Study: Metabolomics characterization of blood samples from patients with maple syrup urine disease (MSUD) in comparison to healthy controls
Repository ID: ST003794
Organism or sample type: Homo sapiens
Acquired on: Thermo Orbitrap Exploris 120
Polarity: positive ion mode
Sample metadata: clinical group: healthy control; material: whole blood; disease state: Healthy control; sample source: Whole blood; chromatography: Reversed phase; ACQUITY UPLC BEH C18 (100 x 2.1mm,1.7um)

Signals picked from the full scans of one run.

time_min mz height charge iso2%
1.32 159.9692 4.8e5 - -
1.33 140.9958 2.0e5 - -
1.33 344.1016 1.7e5 - -
1.33 307.0737 2.7e5 - -
1.34 70.0125 6.6e5 - -
1.34 158.9613 1.2e6 - -
1.35 119.0857 4.1e5 - -
1.35 329.0963 1.9e5 - -
1.36 176.0376 4.9e5 - -
1.37 398.0612 9.1e5 1 -
1.37 477.1042 7.8e5 - -
1.37 608.1990 2.3e5 - -
1.37 154.0839 1.8e5 - -
1.38 534.3276 5.0e5 - -
1.38 480.1492 2.8e5 - -
1.38 472.0982 2.7e5 - -
1.39 288.9487 2.8e5 - -
1.39 311.1237 2.1e5 - -
1.39 90.5260 1.6e6 - -
1.39 79.0179 1.4e6 - -
1.39 202.0712 3.1e5 - -
1.39 369.3516 2.2e5 - -
1.40 132.0993 1.1e6 1 -
1.41 161.9696 4.7e5 - -
1.41 84.0445 1.7e5 - -
1.42 454.8162 2.6e5 - -
1.43 143.9590 3.0e5 - -
1.43 236.9302 8.9e5 - -
1.43 70.0125 4.9e5 - -
1.43 337.8886 2.0e5 - -
1.44 388.1096 1.6e6 2 -
1.44 79.0179 1.7e6 - -
1.44 141.9586 8.2e5 - -
1.47 99.5313 4.3e5 - -
1.47 163.9650 2.0e5 - -
1.48 129.0660 1.8e5 - -
1.48 123.0555 7.4e5 - -
1.48 216.1342 3.3e5 2 -
1.49 132.1053 4.6e5 - -
1.49 356.1469 3.3e5 - -
1.49 149.9529 1.9e5 - -
1.50 79.0179 1.4e6 - -
1.50 293.0870 6.2e5 - -
1.50 88.0233 5.0e5 - -
1.50 359.0072 2.1e5 - -
1.51 132.1059 3.6e5 - -
1.51 638.1004 2.0e5 1 -
1.51 119.0857 3.8e5 - -
1.51 232.9802 2.2e5 - -
1.52 349.0177 3.1e5 - -
1.52 560.0791 7.4e5 1 -
1.52 365.8834 5.3e5 - -
1.52 73.2748 2.4e5 - -
1.53 428.0367 1.6e6 1 3
1.53 294.0958 6.4e5 - -
1.53 118.0864 1.0e6 1 -
1.53 293.0885 5.8e5 - -
1.54 293.1064 5.8e5 - -
1.54 161.9696 4.7e5 - -
1.55 87.0806 1.0e6 - -
1.55 84.0809 7.9e5 - -
1.55 135.9454 3.4e5 - -
1.55 268.1041 2.3e5 - -
1.55 347.0119 2.2e5 1 -
1.55 611.9688 1.6e5 - -
1.55 158.9614 1.8e6 1 -
1.55 184.9855 1.2e6 - -
1.55 186.9562 1.2e6 - -
1.55 606.9204 1.1e6 1 -
1.55 293.0892 5.6e5 - -
1.55 160.0604 5.6e5 1 -
1.55 176.9719 5.4e5 - -
1.55 186.9810 4.9e5 - -
1.55 200.9723 3.7e5 - -
1.55 482.8111 3.6e5 - -
1.55 162.9674 3.1e5 - -
1.55 144.9569 2.8e5 - -
1.55 448.2905 2.6e5 - -
1.56 372.5449 1.1e6 - -
1.56 153.0659 9.2e5 - -
1.56 163.9403 3.4e5 - -
1.56 70.0125 3.3e5 - -
1.56 154.0499 2.3e5 - -
1.56 204.9668 1.8e5 - -
1.57 388.1097 1.4e6 - -
1.57 328.5942 1.1e6 2 -
1.57 377.0999 1.1e6 2 -
1.57 371.1055 4.7e5 - -
1.57 364.8731 1.7e6 - -
1.57 297.1684 1.6e6 - -
1.57 411.6177 1.3e6 2 -
1.57 244.0784 1.2e6 - -
1.57 323.6795 1.2e6 - -
1.57 438.5852 1.2e6 3 -
1.57 381.2055 1.1e6 - -
1.57 336.1041 1.1e6 - -
1.57 371.6431 1.1e6 2 -
1.57 322.0885 1.1e6 - -
1.57 314.0910 1.1e6 - -
1.57 323.0693 1.0e6 - -
